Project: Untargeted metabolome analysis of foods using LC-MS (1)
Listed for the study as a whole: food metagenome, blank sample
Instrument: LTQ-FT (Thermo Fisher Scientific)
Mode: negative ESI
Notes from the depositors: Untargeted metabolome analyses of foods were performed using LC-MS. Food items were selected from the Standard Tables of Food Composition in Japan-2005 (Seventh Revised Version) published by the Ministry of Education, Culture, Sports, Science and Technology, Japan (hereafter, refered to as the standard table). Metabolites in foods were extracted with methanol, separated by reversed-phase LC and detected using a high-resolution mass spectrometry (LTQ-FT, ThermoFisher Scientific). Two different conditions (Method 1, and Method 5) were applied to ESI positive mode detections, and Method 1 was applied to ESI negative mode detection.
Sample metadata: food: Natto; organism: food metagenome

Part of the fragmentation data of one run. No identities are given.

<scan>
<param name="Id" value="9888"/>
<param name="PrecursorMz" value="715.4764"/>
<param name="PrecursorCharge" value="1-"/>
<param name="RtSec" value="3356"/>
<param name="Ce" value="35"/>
<x>341.311 323.335 671.506 389.353 375.427 503.515 454.365 357.287 242.166 355.330 371.359 697.505 337.379 602.477</x>
<height>1.00 0.66 0.36 0.30 0.30 0.28 0.21 0.17 0.13 0.13 0.13 0.13 0.11 0.11</height>
</scan>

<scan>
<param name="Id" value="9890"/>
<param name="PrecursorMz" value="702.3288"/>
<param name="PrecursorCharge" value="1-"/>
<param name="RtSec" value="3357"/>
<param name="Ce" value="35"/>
<x>261.121 262.138 276.121 556.435 409.325 277.157 408.280 311.219 659.378 348.216 347.144 685.317 310.165 555.530</x>
<height>1.00 0.64 0.31 0.29 0.28 0.25 0.22 0.17 0.16 0.16 0.14 0.14 0.14 0.12</height>
</scan>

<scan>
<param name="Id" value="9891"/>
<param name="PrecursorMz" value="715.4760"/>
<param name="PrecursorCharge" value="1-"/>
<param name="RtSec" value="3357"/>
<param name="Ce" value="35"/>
<x>341.276 323.280 671.429 375.269 389.282 503.359 357.362 602.557 697.396 371.387 454.327 337.373 242.121 455.461</x>
<height>1.00 0.58 0.28 0.26 0.24 0.23 0.16 0.14 0.13 0.13 0.11 0.09 0.09 0.09</height>
</scan>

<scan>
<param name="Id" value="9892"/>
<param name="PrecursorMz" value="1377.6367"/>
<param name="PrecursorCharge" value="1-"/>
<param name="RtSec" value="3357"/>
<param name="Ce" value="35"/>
<x>1171.546 1335.540 1189.525 1359.509 1231.499 1317.507 1336.688 1172.569 1190.566 1025.568 967.367 877.542 1213.522 1153.489</x>
<height>1.00 0.96 0.81 0.58 0.53 0.41 0.35 0.30 0.29 0.28 0.24 0.23 0.23 0.21</height>
</scan>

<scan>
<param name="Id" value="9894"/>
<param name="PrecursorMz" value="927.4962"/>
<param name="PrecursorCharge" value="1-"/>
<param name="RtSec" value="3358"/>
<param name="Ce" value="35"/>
<x>909.510 631.506 865.526 541.546 473.469 719.363 781.549 613.424 908.539 453.458 883.556 882.623 441.343 513.321</x>
<height>1.00 0.74 0.42 0.34 0.29 0.24 0.19 0.17 0.13 0.11 0.09 0.09 0.06 0.05</height>
</scan>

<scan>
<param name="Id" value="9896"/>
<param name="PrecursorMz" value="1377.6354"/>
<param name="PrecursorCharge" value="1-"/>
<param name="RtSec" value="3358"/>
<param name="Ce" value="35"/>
<x>1335.540 1189.564 1171.506 1231.491 1359.546 1336.546 1172.524 1190.488 1317.589 1360.434 1213.519 967.482 1232.667 1025.465</x>
<height>1.00 0.90 0.81 0.72 0.70 0.55 0.52 0.44 0.42 0.31 0.30 0.24 0.22 0.21</height>
</scan>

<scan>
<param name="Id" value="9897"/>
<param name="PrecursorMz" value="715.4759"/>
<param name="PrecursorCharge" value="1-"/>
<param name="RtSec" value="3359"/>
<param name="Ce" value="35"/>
<x>341.294 323.365 375.367 503.396 671.544 389.430 357.343 355.322 454.409 697.458 371.332 602.588 540.634 337.361</x>
<height>1.00 0.71 0.36 0.26 0.24 0.24 0.18 0.18 0.16 0.16 0.14 0.12 0.11 0.11</height>
</scan>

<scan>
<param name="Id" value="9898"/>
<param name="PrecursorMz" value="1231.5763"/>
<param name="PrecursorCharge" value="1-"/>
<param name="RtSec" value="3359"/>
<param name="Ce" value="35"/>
<x>1189.518 1025.588 1171.502 1043.635 967.467 1051.738 1009.278 881.486 925.602 863.414 1061.550 923.502 1085.529 1051.080</x>
<height>1.00 0.48 0.48 0.41 0.22 0.16 0.16 0.16 0.14 0.11 0.11 0.10 0.09 0.08</height>
</scan>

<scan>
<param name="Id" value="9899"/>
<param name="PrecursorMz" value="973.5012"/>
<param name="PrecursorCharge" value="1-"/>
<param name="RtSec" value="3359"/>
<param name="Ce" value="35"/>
<x>615.329 616.383 956.576 955.787 747.484 944.545 929.591 943.604 952.259 939.487 818.480 930.581 560.375 632.458</x>
<height>1.00 0.83 0.45 0.42 0.38 0.37 0.27 0.25 0.24 0.19 0.18 0.16 0.15 0.15</height>
</scan>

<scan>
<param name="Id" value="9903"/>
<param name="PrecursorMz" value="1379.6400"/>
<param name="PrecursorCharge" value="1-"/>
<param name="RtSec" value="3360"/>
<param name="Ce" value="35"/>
<x>1336.540 1172.574 1190.572 1360.444 1232.649 1318.515 1337.568 1189.739 1231.850 1214.517 1026.432 1361.513 1154.511 1171.696</x>
<height>1.00 0.90 0.73 0.57 0.54 0.34 0.30 0.29 0.25 0.23 0.23 0.22 0.20 0.20</height>
</scan>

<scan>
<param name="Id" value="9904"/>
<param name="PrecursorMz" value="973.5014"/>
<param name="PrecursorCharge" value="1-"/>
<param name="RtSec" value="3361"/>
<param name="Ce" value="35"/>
<x>615.342 616.364 955.412 747.513 956.536 746.510 818.420 930.604 944.674 943.581 929.676 845.476 486.351 939.622</x>
<height>1.00 0.54 0.24 0.23 0.22 0.17 0.17 0.16 0.16 0.16 0.15 0.14 0.12 0.12</height>
</scan>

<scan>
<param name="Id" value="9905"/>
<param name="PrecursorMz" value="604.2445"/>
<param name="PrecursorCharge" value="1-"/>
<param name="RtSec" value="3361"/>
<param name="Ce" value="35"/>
<x>586.257 396.210</x>
<height>1.00 0.04</height>
</scan>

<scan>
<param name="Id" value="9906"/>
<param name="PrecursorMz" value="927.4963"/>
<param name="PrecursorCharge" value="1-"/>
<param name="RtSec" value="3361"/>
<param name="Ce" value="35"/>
<x>909.507 631.542 865.433 541.550 719.498 473.436 908.626 453.442 781.445 882.521 569.540 613.422 747.415 896.472</x>
<height>1.00 0.63 0.42 0.36 0.30 0.27 0.22 0.16 0.15 0.15 0.10 0.08 0.08 0.07</height>
</scan>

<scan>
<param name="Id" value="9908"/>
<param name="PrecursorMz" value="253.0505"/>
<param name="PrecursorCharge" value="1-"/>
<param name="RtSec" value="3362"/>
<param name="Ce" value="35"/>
<x>253.047 225.064 224.160 209.181 197.137 208.093 226.210 210.115 211.105 135.017 222.990 196.127 212.135 185.134</x>
<height>1.00 0.37 0.24 0.17 0.13 0.08 0.08 0.08 0.07 0.05 0.04 0.03 0.02 0.02</height>
</scan>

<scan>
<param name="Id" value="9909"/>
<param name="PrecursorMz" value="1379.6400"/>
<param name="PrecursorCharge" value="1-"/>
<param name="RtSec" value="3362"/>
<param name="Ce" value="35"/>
<x>1336.603 1172.537 1190.609 1360.445 1232.572 1337.655 1335.860 1318.588 1189.874 1214.506 1052.551 1173.526 1171.596 1231.909</x>
<height>1.00 0.84 0.83 0.67 0.46 0.34 0.33 0.30 0.23 0.22 0.22 0.22 0.22 0.20</height>
</scan>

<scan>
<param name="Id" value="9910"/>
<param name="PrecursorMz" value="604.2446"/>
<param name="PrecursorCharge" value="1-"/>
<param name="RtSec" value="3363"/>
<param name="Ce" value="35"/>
<x>586.222 396.334</x>
<height>1.00 0.05</height>
</scan>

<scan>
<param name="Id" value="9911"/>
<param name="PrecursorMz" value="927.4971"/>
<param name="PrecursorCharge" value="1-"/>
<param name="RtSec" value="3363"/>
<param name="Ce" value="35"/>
<x>909.563 631.544 473.507 865.551 541.587 908.562 719.448 781.516 882.630 453.323 883.574 587.432 613.464 747.315</x>
<height>1.00 0.74 0.36 0.31 0.23 0.21 0.17 0.16 0.13 0.10 0.10 0.10 0.09 0.09</height>
</scan>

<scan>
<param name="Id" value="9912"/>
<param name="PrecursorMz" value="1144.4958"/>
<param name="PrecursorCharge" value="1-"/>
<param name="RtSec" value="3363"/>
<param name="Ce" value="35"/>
<x>1114.466 1126.579 1096.498 1070.525 1100.568 1082.476 1016.597 1052.589 1125.865</x>
<height>1.00 0.56 0.31 0.16 0.13 0.07 0.07 0.07 0.06</height>
</scan>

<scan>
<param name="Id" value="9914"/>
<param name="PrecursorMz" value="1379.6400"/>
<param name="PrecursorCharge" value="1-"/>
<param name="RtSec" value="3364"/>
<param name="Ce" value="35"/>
<x>1336.620 1172.582 1190.544 1360.441 1232.579 1318.580 1337.616 1173.628 968.564 1026.524 1361.535 1052.371 1171.565 1191.525</x>
<height>1.00 0.81 0.69 0.62 0.60 0.36 0.30 0.23 0.22 0.20 0.20 0.19 0.19 0.19</height>
</scan>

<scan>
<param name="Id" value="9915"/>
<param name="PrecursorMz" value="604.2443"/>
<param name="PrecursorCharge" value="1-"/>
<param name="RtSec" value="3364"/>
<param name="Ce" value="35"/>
<x>586.227 396.275</x>
<height>1.00 0.04</height>
</scan>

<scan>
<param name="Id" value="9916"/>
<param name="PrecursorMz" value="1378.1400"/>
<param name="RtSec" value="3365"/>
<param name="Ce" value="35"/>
<x>1171.598 1335.570 1189.508 1359.551 1231.529 1317.584 967.562 1025.499 1213.522 1153.518 1051.539 881.492 1009.497 877.521</x>
<height>1.00 0.97 0.80 0.62 0.51 0.35 0.21 0.20 0.18 0.18 0.17 0.15 0.13 0.13</height>
</scan>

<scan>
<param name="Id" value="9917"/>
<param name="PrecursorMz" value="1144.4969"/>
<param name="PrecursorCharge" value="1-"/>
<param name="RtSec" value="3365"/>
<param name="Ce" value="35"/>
<x>1114.490 1126.454 1096.557 1070.548 1100.645 1052.330 1082.513 1100.005 1016.609</x>
<height>1.00 0.60 0.31 0.13 0.10 0.09 0.08 0.06 0.06</height>
</scan>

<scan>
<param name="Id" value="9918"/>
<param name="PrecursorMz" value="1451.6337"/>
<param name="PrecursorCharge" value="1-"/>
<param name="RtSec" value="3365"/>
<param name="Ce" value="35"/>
<x>1409.559 1305.510 1263.574 1203.624 1391.556 1245.566 1221.479 893.541 1289.532 1433.425 983.495 1185.363 1059.445 935.472</x>
<height>1.00 0.47 0.44 0.41 0.38 0.32 0.26 0.22 0.21 0.21 0.19 0.17 0.12 0.11</height>
</scan>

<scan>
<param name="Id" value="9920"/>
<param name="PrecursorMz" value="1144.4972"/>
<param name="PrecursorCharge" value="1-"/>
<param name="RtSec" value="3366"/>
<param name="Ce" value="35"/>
<x>1114.448 1126.442 1096.491 1100.440 1070.511 1016.513 1052.459 1082.485</x>
<height>1.00 0.58 0.32 0.13 0.12 0.08 0.08 0.07</height>
</scan>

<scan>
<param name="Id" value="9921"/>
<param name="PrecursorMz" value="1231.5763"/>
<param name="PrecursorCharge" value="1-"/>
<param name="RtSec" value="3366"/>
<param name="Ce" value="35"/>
<x>1189.532 1171.583 1025.410 1043.523 1051.557 967.431 881.506 1085.500 1009.557 863.516 923.494 925.489 899.611 749.644</x>
<height>1.00 0.77 0.49 0.44 0.27 0.24 0.20 0.11 0.11 0.11 0.10 0.08 0.08 0.06</height>
</scan>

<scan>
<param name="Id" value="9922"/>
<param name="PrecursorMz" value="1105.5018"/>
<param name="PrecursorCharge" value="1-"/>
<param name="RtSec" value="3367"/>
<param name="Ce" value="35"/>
<x>1061.480 897.434 853.399 1060.564 1087.622 690.479</x>
<height>1.00 0.22 0.17 0.12 0.05 0.05</height>
</scan>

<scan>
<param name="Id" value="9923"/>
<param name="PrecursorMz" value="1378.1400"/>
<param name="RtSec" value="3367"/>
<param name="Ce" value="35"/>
<x>1335.523 1171.485 1189.531 1231.491 1359.455 1317.510 1027.584 1213.582 967.456 1051.660 1043.608 1153.500 1025.686 877.374</x>
<height>1.00 0.86 0.84 0.65 0.45 0.27 0.22 0.20 0.20 0.20 0.19 0.19 0.17 0.15</height>
</scan>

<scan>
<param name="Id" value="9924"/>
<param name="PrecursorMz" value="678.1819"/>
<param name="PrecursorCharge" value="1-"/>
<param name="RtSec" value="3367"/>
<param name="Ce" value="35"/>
<x>246.129 578.434 616.320 660.118 659.329 633.382 269.212 465.403 634.456 577.569</x>
<height>1.00 0.91 0.30 0.22 0.19 0.10 0.10 0.07 0.05 0.05</height>
</scan>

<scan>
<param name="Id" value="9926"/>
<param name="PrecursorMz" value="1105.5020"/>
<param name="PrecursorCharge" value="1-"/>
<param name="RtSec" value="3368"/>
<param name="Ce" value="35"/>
<x>1061.562 853.425 897.404 1060.826 1087.574 734.444</x>
<height>1.00 0.20 0.19 0.13 0.08 0.04</height>
</scan>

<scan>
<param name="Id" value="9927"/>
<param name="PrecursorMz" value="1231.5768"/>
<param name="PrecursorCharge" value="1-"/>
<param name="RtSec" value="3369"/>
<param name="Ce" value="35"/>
<x>1189.491 1171.543 1025.435 967.527 1043.630 1051.552 881.498 1009.448 923.443 1061.548 863.561 1085.535 1129.592 925.527</x>
<height>1.00 0.60 0.27 0.21 0.18 0.16 0.15 0.11 0.08 0.08 0.08 0.07 0.06 0.05</height>
</scan>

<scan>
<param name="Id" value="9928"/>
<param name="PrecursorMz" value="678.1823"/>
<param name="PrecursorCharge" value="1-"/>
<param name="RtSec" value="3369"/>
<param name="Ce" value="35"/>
<x>578.533 659.450 633.364 616.244 660.328 245.986 647.462 577.426 501.334 658.746 634.425 631.381 431.239 575.537</x>
<height>1.00 0.91 0.73 0.59 0.38 0.25 0.22 0.18 0.17 0.14 0.13 0.12 0.11 0.11</height>
</scan>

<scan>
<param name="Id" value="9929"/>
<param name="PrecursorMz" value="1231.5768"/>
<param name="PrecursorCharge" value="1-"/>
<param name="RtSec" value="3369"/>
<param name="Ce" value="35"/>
<x>1189.535 1171.561 1190.551 1043.493 1025.472 1172.598 1044.662 967.445 1026.504 1051.607 881.467 1052.644 1007.579 863.521</x>
<height>1.00 0.68 0.59 0.42 0.39 0.37 0.29 0.27 0.21 0.20 0.15 0.12 0.10 0.10</height>
</scan>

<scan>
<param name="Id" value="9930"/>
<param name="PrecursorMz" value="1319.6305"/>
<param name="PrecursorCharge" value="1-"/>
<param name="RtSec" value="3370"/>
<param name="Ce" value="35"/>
<x>804.449 1173.609 1301.603 1277.642 1155.532 1259.573 1284.540 1302.541 1215.461 1027.643 1300.856 1009.606 993.571 951.446</x>
<height>1.00 0.88 0.79 0.67 0.55 0.37 0.25 0.24 0.20 0.19 0.17 0.16 0.12 0.11</height>
</scan>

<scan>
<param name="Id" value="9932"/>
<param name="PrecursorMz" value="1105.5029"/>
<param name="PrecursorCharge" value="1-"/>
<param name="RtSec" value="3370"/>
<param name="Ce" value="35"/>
<x>1061.414 897.449 853.515 1087.470 690.454</x>
<height>1.00 0.23 0.16 0.05 0.04</height>
</scan>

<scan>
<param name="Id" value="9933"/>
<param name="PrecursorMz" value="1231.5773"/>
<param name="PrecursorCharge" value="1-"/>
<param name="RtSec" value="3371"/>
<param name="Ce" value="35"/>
<x>1189.555 1190.536 1171.481 1172.600 1043.517 1025.479 967.463 1044.503 1051.443 1026.575 881.484 863.426 968.536 1009.457</x>
<height>1.00 0.70 0.65 0.41 0.40 0.37 0.26 0.23 0.21 0.21 0.15 0.14 0.12 0.11</height>
</scan>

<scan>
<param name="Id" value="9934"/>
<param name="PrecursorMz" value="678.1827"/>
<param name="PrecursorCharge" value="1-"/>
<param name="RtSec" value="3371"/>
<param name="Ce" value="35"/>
<x>578.466 246.127 659.386 616.363 633.439 660.435 634.300 577.520 647.419 534.298 269.168 645.216 615.257 465.380</x>
<height>1.00 0.94 0.55 0.35 0.25 0.19 0.14 0.11 0.11 0.09 0.07 0.05 0.04 0.04</height>
</scan>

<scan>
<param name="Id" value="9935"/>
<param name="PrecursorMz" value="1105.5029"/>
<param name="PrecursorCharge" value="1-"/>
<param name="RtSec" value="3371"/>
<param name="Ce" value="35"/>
<x>1061.504 1062.484 897.461 853.473 898.565 854.468 1088.578 1087.400 690.437</x>
<height>1.00 0.78 0.22 0.17 0.14 0.13 0.05 0.05 0.04</height>
</scan>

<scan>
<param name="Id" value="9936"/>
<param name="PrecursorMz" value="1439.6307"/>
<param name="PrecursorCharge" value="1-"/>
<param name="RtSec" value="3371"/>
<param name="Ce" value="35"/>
<x>1420.598 1421.513 1191.024 1418.441 1395.918 1232.814 1334.196 1403.743 1394.994 1399.105 519.368 1095.297 1154.664 938.710</x>
<height>1.00 0.48 0.47 0.37 0.37 0.34 0.28 0.28 0.26 0.21 0.20 0.20 0.18 0.18</height>
</scan>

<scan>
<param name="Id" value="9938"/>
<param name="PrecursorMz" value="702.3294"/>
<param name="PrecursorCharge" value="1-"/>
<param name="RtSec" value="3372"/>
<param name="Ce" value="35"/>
<x>261.141 276.191 408.240 347.243 310.258 555.474 391.141 684.500 293.278 243.135 658.544 458.418 683.496 657.561</x>
<height>1.00 0.41 0.29 0.22 0.19 0.19 0.11 0.11 0.10 0.09 0.08 0.07 0.05 0.04</height>
</scan>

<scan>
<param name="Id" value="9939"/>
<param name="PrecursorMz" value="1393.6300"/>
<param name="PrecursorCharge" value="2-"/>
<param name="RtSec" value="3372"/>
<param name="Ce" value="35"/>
<x>1351.624 1247.480 1205.626 1187.485 1333.693 1289.495 1375.430 1229.477 1169.440 877.626 967.450 1043.520 1231.666 1009.571</x>
<height>1.00 0.55 0.55 0.50 0.47 0.23 0.22 0.15 0.11 0.10 0.10 0.10 0.09 0.09</height>
</scan>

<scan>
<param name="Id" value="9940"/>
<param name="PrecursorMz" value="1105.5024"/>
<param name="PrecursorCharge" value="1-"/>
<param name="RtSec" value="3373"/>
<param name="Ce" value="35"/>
<x>1061.484 1062.479 897.447 853.478 898.495 854.511 1087.457</x>
<height>1.00 0.57 0.22 0.18 0.11 0.08 0.05</height>
</scan>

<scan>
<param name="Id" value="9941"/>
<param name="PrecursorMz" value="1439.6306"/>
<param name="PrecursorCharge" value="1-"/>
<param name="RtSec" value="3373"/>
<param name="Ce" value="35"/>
<x>1396.762 1421.702 1420.756 1418.529 1419.531 1044.219 1320.734 1292.650 925.378 1378.582 1208.623 1038.510 1293.567 895.687</x>
<height>1.00 0.62 0.61 0.34 0.34 0.31 0.31 0.25 0.25 0.23 0.22 0.20 0.19 0.18</height>
</scan>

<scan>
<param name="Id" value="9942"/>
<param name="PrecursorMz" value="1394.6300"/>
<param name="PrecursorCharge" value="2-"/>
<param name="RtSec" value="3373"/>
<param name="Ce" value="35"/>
<x>1351.600 1352.603 1187.511 1247.502 1205.540 1333.599 1248.485 1206.613 1334.636 1188.563 877.437 1169.505 1375.495 1229.459</x>
<height>1.00 0.58 0.57 0.55 0.54 0.43 0.34 0.28 0.28 0.24 0.24 0.21 0.19 0.19</height>
</scan>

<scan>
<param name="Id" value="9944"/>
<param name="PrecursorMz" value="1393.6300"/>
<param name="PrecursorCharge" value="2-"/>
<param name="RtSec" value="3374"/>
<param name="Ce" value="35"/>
<x>1351.610 1247.503 1205.511 1187.502 1333.648 1289.534 1375.603 1169.526 877.492 967.549 1231.483 1229.613 1025.622 1043.619</x>
<height>1.00 0.61 0.61 0.50 0.50 0.24 0.18 0.17 0.16 0.13 0.12 0.11 0.09 0.09</height>
</scan>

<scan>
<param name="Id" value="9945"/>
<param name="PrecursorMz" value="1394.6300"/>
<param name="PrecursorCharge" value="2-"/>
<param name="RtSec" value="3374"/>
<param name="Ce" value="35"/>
<x>1351.547 1205.576 1187.496 1247.548 1352.559 1333.561 1334.644 877.389 1248.663 1375.435 1289.511 1206.619 1169.551 1188.570</x>
<height>1.00 0.58 0.51 0.49 0.42 0.42 0.23 0.19 0.19 0.18 0.18 0.18 0.15 0.14</height>
</scan>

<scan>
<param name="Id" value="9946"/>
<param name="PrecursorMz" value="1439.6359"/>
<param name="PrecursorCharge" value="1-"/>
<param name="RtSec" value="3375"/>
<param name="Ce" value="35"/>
<x>1420.620 1418.636 881.661 1421.361 968.539 1395.941 1378.333 1390.521 1409.059 1379.619 1397.584 1122.391 1189.754 1419.584</x>
<height>1.00 0.77 0.61 0.60 0.53 0.49 0.44 0.35 0.34 0.30 0.30 0.28 0.25 0.25</height>
</scan>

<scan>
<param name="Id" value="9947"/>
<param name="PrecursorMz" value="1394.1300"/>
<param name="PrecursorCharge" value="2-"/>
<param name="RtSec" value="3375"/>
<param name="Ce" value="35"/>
<x>1351.547 1247.580 1187.584 1205.555 1333.500 877.467 1289.574 1229.419 1375.309 1169.616 1033.357 1009.517 967.455 1043.539</x>
<height>1.00 0.61 0.50 0.45 0.41 0.20 0.19 0.14 0.14 0.12 0.10 0.09 0.09 0.08</height>
</scan>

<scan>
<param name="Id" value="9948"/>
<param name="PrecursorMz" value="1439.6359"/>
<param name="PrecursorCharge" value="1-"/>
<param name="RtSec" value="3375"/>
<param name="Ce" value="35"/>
<x>1422.663 1420.397 1419.607 1248.135 1424.925 1043.744 986.661 674.613 966.045 647.646 1418.699 887.537 1380.715 1293.795</x>
<height>1.00 0.98 0.72 0.69 0.65 0.61 0.59 0.56 0.55 0.50 0.49 0.45 0.42 0.42</height>
</scan>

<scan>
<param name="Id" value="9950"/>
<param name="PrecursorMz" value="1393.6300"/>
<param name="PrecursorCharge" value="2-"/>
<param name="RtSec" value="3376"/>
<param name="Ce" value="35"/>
<x>1351.551 1205.604 1247.475 1333.528 1187.634 1289.560 1375.449 1229.407 1169.615 1025.556 877.500 1043.428 967.482 1051.530</x>
<height>1.00 0.62 0.57 0.55 0.47 0.26 0.19 0.16 0.13 0.12 0.12 0.11 0.08 0.08</height>
</scan>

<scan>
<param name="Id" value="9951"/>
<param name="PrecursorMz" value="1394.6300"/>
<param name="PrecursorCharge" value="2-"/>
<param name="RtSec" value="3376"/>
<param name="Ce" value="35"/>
<x>1351.573 1352.657 1247.549 1187.569 1205.558 1333.434 877.479 1334.658 1248.486 1375.456 1206.602 1188.583 1229.555 1169.594</x>
<height>1.00 0.66 0.59 0.46 0.43 0.40 0.26 0.25 0.24 0.24 0.22 0.19 0.17 0.17</height>
</scan>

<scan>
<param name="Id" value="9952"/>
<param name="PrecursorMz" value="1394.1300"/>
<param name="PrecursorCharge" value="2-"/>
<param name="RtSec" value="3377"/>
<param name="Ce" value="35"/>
<x>1351.549 1247.530 1205.555 1333.576 1187.526 877.461 1289.542 1375.485 1169.537 1229.476 967.489 1025.575 1051.456 1043.601</x>
<height>1.00 0.54 0.53 0.51 0.45 0.27 0.18 0.17 0.16 0.13 0.12 0.11 0.10 0.09</height>
</scan>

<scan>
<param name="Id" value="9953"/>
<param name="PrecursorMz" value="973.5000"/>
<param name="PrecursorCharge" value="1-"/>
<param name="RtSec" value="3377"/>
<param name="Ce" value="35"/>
<x>615.408 746.356 955.508 486.358 954.515 817.512 938.567 541.492 844.556 928.524 943.571 942.573 560.364 613.481</x>
<height>1.00 0.26 0.19 0.16 0.14 0.13 0.13 0.12 0.10 0.06 0.06 0.06 0.05 0.05</height>
</scan>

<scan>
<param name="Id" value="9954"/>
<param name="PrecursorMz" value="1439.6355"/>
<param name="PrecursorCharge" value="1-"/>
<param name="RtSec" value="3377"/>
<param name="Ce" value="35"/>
<x>1422.677 1420.831 913.553 1425.378 1352.729 1252.900 1421.940 1324.828 1397.640 1044.626 1062.893 467.320 1293.716 1404.577</x>
<height>1.00 0.31 0.27 0.18 0.18 0.18 0.18 0.17 0.15 0.14 0.13 0.13 0.12 0.12</height>
</scan>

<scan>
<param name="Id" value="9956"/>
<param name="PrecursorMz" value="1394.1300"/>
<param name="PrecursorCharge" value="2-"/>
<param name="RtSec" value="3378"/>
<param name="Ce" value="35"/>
<x>1351.499 1247.528 1333.496 1205.556 1187.604 1375.462 877.502 1229.582 1289.508 1947.416 1169.510 967.474 1043.520 1051.536</x>
<height>1.00 0.68 0.45 0.45 0.43 0.22 0.20 0.19 0.17 0.16 0.14 0.12 0.09 0.09</height>
</scan>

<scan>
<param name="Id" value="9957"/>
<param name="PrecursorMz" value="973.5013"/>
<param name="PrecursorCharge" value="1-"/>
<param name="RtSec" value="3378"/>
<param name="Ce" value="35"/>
<x>615.377 746.517 955.549 954.535 486.302 817.459 541.600 844.428 929.563 911.528 938.514 928.498 943.564 942.795</x>
<height>1.00 0.27 0.23 0.18 0.15 0.14 0.12 0.11 0.10 0.10 0.09 0.09 0.07 0.07</height>
</scan>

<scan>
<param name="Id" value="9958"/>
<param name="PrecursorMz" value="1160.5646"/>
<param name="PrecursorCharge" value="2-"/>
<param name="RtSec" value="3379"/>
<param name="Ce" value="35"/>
<x>1958.853 800.344</x>
<height>1.00 0.05</height>
</scan>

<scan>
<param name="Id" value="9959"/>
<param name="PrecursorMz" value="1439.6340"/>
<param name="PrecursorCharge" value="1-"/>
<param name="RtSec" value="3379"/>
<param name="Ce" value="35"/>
<x>1031.683 1421.469 1245.871 1047.832 1115.628 1135.231 901.541 1281.766 1280.454 1398.016 1028.362 753.352 985.493 1311.049</x>
<height>1.00 0.58 0.48 0.44 0.41 0.34 0.33 0.30 0.22 0.21 0.17 0.16 0.16 0.16</height>
</scan>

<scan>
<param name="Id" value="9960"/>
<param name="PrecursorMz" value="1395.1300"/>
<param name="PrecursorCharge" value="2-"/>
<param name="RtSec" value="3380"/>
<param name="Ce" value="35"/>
<x>1352.518 1188.562 1248.467 1334.527 1206.609 1351.466 1205.532 1247.439 1353.643 1187.679 1230.426 1290.581 1376.530 968.530</x>
<height>1.00 0.53 0.53 0.43 0.42 0.30 0.22 0.21 0.18 0.17 0.15 0.15 0.15 0.13</height>
</scan>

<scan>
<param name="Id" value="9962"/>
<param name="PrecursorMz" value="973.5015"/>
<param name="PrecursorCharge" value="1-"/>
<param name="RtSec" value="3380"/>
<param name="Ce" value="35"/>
<x>615.428 954.553 955.576 746.449 938.464 486.302 817.465 911.512 844.601 541.541 910.532 929.545 560.388 943.539</x>
<height>1.00 0.29 0.29 0.27 0.26 0.19 0.17 0.15 0.15 0.14 0.13 0.12 0.10 0.09</height>
</scan>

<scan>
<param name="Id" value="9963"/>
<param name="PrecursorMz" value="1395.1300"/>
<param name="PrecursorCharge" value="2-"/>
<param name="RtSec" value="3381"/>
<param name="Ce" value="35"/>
<x>1352.566 1334.514 1206.546 1188.525 1248.544 1351.654 1376.429 1187.565 1353.598 1247.511 878.391 1290.461 1333.468 1170.531</x>
<height>1.00 0.65 0.58 0.53 0.53 0.52 0.30 0.26 0.26 0.23 0.21 0.21 0.21 0.17</height>
</scan>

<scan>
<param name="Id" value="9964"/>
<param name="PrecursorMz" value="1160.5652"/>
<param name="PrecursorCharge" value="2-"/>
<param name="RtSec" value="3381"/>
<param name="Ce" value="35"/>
<x>927.467 1393.578</x>
<height>1.00 0.90</height>
</scan>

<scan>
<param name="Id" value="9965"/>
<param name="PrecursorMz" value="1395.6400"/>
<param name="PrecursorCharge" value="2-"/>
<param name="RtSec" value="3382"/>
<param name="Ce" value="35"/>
<x>1352.625 1351.760 1334.618 1353.550 1248.565 1206.524 1188.555 1376.463 1247.724 1290.351 1187.543 1333.828 968.556 877.496</x>
<height>1.00 0.54 0.53 0.52 0.50 0.46 0.41 0.28 0.26 0.21 0.19 0.18 0.17 0.17</height>
</scan>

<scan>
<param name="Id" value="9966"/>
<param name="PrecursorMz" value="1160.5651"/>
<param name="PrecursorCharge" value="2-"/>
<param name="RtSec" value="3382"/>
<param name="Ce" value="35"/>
<x>1141.561 1116.665 1142.345 1130.497 1393.517 1014.506 927.407 967.071 1117.531 1129.286 1115.601 860.648 1118.631 1012.642</x>
<height>1.00 0.75 0.53 0.46 0.39 0.37 0.33 0.26 0.26 0.24 0.23 0.21 0.21 0.18</height>
</scan>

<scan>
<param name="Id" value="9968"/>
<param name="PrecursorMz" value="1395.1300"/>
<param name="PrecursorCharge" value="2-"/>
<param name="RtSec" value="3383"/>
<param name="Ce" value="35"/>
<x>1352.623 1351.715 1206.576 1334.567 1248.497 1188.566 1247.500 1187.511 1205.548 1376.565 1290.537 1353.677 1333.565 877.518</x>
<height>1.00 0.62 0.58 0.58 0.50 0.50 0.30 0.30 0.26 0.25 0.21 0.20 0.19 0.19</height>
</scan>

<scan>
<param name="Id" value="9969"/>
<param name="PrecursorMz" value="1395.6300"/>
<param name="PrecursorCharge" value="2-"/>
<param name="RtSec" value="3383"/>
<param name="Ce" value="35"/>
<x>1352.602 1248.522 1188.613 1334.561 1206.543 1353.586 1351.655 1205.707 1376.432 1187.740 1290.514 1207.619 1247.639 1333.578</x>
<height>1.00 0.56 0.46 0.45 0.45 0.40 0.36 0.22 0.22 0.21 0.19 0.19 0.19 0.18</height>
</scan>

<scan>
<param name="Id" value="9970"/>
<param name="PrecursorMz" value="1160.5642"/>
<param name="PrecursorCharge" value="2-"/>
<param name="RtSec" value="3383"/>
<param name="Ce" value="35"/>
<x>927.525 1393.572 1988.591</x>
<height>1.00 0.92 0.06</height>
</scan>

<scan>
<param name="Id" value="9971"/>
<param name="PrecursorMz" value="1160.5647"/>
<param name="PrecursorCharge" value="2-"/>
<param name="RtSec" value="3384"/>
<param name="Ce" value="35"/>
<x>927.500 1142.605 1141.667 1116.628 1393.428 1099.433 1129.446 941.666 924.695 1098.520 1118.491 1117.406 1124.627 1130.667</x>
<height>1.00 0.90 0.84 0.84 0.69 0.49 0.31 0.30 0.25 0.18 0.17 0.16 0.15 0.15</height>
</scan>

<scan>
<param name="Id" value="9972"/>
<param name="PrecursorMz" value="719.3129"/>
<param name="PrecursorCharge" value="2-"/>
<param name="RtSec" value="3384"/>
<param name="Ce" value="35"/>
<x>689.483 701.519 700.622 702.390 470.351 674.427 675.548 1110.547 657.474 543.199 587.477 682.935 473.656 936.690</x>
<height>1.00 0.70 0.39 0.14 0.14 0.13 0.13 0.10 0.09 0.09 0.08 0.08 0.08 0.07</height>
</scan>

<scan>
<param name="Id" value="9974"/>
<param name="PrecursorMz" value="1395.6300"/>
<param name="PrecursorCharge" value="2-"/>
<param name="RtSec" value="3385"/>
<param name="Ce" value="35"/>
<x>1352.585 1248.490 1334.631 1351.660 1188.606 1206.590 1353.555 1376.536 1205.829 1290.498 1187.620 1247.472 1249.591 878.552</x>
<height>1.00 0.48 0.43 0.42 0.40 0.38 0.30 0.22 0.21 0.21 0.20 0.18 0.18 0.16</height>
</scan>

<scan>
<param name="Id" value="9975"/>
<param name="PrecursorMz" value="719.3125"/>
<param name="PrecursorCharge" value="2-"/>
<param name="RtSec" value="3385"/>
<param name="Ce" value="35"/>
<x>689.479 701.610 684.220 675.345 700.747 588.432 463.147 641.370 342.389 673.892 596.658 674.594 591.399 376.128</x>
<height>1.00 0.42 0.19 0.19 0.11 0.11 0.07 0.06 0.06 0.05 0.05 0.05 0.05 0.04</height>
</scan>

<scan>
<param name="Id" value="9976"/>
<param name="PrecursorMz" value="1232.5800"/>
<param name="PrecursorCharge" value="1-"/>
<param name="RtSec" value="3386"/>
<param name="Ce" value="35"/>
<x>1189.526 1190.552 1171.569 1043.478 1025.472 967.469 1172.615 1044.670 1051.483 1026.506 1009.585 968.403 1061.643 925.405</x>
<height>1.00 0.55 0.52 0.38 0.33 0.25 0.24 0.18 0.17 0.14 0.13 0.10 0.08 0.07</height>
</scan>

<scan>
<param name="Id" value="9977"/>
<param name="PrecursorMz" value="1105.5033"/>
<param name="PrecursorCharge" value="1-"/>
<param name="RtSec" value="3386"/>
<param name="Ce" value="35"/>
<x>1061.494 1062.463 897.488 853.459 898.473 854.581 1087.462 1088.474</x>
<height>1.00 0.78 0.23 0.20 0.14 0.12 0.05 0.04</height>
</scan>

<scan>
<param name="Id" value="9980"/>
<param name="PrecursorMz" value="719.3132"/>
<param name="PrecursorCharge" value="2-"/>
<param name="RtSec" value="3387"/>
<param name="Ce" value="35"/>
<x>689.298 587.575 701.521 657.746 392.474 324.306 485.322 412.515 657.124 463.292 604.516 590.378 418.296 514.236</x>
<height>1.00 0.56 0.42 0.35 0.30 0.26 0.24 0.21 0.20 0.19 0.18 0.17 0.16 0.14</height>
</scan>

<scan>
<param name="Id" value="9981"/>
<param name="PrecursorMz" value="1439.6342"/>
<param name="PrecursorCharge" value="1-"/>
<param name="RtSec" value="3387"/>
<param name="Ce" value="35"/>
<x>1422.625 1397.560 1347.093 1393.399 921.355 1423.625 740.487 1196.440 1368.047 1401.033 1404.213 1411.914 1326.074 901.736</x>
<height>1.00 0.82 0.79 0.71 0.36 0.32 0.31 0.30 0.30 0.30 0.26 0.24 0.22 0.20</height>
</scan>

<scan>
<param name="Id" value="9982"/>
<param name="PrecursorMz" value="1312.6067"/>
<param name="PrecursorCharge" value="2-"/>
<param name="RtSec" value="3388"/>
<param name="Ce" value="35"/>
<x>1393.500 1231.560 1189.558 1435.691 1294.738 1232.471 1435.083</x>
<height>1.00 0.94 0.11 0.10 0.09 0.07 0.06</height>
</scan>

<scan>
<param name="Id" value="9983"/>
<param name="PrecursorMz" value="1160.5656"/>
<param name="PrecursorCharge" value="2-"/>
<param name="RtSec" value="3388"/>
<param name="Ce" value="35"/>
<x>1980.864 1949.470 927.596 1142.670 1393.660 1116.578 1100.559 1141.572 1099.496 1117.722 1130.703 1013.390 926.969 1115.768</x>
<height>1.00 0.73 0.37 0.36 0.31 0.20 0.13 0.11 0.10 0.09 0.07 0.07 0.07 0.05</height>
</scan>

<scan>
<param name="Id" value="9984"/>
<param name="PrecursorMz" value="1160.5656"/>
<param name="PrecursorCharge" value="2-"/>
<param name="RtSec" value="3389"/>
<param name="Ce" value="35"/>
<x>927.547 1393.623 1394.591 928.539 1143.184</x>
<height>1.00 0.75 0.65 0.41 0.08</height>
</scan>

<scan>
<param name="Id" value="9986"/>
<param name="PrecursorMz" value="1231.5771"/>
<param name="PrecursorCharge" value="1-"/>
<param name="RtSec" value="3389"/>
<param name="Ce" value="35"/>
<x>1189.539 1171.541 1025.537 1043.548 1051.498 967.458 1009.509 863.442 1061.572 881.576 923.474 1147.703 1007.531 925.452</x>
<height>1.00 0.44 0.26 0.26 0.17 0.16 0.14 0.09 0.08 0.07 0.06 0.06 0.06 0.05</height>
</scan>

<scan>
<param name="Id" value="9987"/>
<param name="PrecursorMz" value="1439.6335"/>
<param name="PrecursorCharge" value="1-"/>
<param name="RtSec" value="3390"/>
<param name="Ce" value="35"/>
<x>1422.984 1394.702 1414.237 1371.503 1401.084 907.672 1228.933 1379.284 1312.827 1114.607 1388.941 1423.736 1234.979 903.965</x>
<height>1.00 0.71 0.69 0.68 0.65 0.54 0.49 0.48 0.45 0.43 0.38 0.35 0.33 0.33</height>
</scan>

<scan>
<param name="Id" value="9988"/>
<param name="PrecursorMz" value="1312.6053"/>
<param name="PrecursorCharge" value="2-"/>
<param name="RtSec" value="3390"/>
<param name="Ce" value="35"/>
<x>1993.866 1231.575 1393.578</x>
<height>1.00 0.51 0.47</height>
</scan>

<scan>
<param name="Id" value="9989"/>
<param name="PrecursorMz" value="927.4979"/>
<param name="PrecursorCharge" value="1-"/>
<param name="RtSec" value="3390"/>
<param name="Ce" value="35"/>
<x>909.572 631.434 473.410 541.491 865.438 908.972 747.633 719.483 589.622 569.584 453.531 781.519 587.595 737.501</x>
<height>1.00 0.82 0.36 0.36 0.33 0.31 0.28 0.24 0.14 0.14 0.12 0.11 0.10 0.08</height>
</scan>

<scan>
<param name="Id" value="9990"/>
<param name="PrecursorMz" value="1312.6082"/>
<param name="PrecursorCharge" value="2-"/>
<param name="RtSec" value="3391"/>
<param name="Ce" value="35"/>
<x>1231.559 1393.536 1394.636 1232.542 1189.595 1435.495</x>
<height>1.00 0.99 0.53 0.51 0.06 0.05</height>
</scan>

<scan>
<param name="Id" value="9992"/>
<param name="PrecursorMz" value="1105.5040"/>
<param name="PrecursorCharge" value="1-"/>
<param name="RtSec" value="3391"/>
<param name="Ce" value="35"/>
<x>1061.451 897.451 853.446 1087.474</x>
<height>1.00 0.19 0.18 0.06</height>
</scan>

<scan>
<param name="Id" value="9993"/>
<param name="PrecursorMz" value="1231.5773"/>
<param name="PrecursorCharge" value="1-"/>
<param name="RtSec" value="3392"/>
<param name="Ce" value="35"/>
<x>1189.532 1171.654 1043.461 1025.488 967.471 881.589 1051.641 863.465 1085.417 1009.495 923.441 1061.673 925.576 749.468</x>
<height>1.00 0.46 0.30 0.30 0.21 0.16 0.15 0.10 0.09 0.09 0.07 0.07 0.05 0.05</height>
</scan>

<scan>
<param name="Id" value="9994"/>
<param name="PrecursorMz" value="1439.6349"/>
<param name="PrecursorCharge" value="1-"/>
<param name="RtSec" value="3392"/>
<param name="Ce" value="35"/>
<x>1422.746 1423.361 1198.909 1410.240 1375.766 627.503 1396.726 1405.115 1366.736 1399.420 1397.587 1376.512 1229.270 949.478</x>
<height>1.00 0.92 0.89 0.74 0.68 0.62 0.62 0.52 0.50 0.43 0.34 0.33 0.33 0.30</height>
</scan>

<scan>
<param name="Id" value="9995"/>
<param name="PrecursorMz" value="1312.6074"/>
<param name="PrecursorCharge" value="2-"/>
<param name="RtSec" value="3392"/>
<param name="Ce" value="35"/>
<x>1231.586 1393.550 1189.574 1294.642 1980.578 1435.554 1351.493 1394.725</x>
<height>1.00 0.81 0.15 0.12 0.11 0.09 0.05 0.05</height>
</scan>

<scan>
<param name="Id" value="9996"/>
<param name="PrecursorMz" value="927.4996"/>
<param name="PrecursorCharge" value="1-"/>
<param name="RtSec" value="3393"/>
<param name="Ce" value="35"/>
<x>909.584 631.396 747.567 473.494 865.557 719.539 569.460 908.793 589.419 541.500 657.574 453.455 781.549 587.420</x>
<height>1.00 0.64 0.43 0.37 0.26 0.20 0.17 0.17 0.16 0.13 0.12 0.11 0.11 0.10</height>
</scan>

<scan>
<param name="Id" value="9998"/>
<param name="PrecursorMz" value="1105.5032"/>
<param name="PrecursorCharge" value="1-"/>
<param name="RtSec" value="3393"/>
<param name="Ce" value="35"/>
<x>1061.440 897.504 853.446 1087.574</x>
<height>1.00 0.20 0.16 0.04</height>
</scan>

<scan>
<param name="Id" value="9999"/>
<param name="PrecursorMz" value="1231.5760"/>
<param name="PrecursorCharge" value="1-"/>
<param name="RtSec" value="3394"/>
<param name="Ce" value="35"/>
<x>1189.530 1171.552 1025.520 967.482 1043.583 1051.422 1009.460 881.646 1061.622 925.498 749.526 923.628 587.571 863.509</x>
<height>1.00 0.47 0.30 0.27 0.26 0.13 0.11 0.10 0.08 0.07 0.07 0.06 0.06 0.06</height>
</scan>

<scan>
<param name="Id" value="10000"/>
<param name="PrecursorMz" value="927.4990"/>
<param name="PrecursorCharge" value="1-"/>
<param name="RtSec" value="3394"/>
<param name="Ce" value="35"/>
<x>909.528 631.598 473.448 747.542 865.447 541.457 719.527 908.749 453.341 589.463 737.495 883.480 613.331 587.556</x>
<height>1.00 0.76 0.61 0.60 0.39 0.33 0.27 0.23 0.21 0.18 0.16 0.15 0.15 0.15</height>
</scan>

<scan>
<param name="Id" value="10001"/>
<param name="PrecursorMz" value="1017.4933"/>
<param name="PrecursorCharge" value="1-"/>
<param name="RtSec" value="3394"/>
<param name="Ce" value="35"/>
<x>999.615 987.895 599.459 957.746 671.670 863.067 986.448 846.539 673.503 502.248 837.440 994.563 1000.693 807.666</x>
<height>1.00 0.40 0.35 0.33 0.28 0.25 0.23 0.20 0.20 0.19 0.16 0.12 0.11 0.10</height>
</scan>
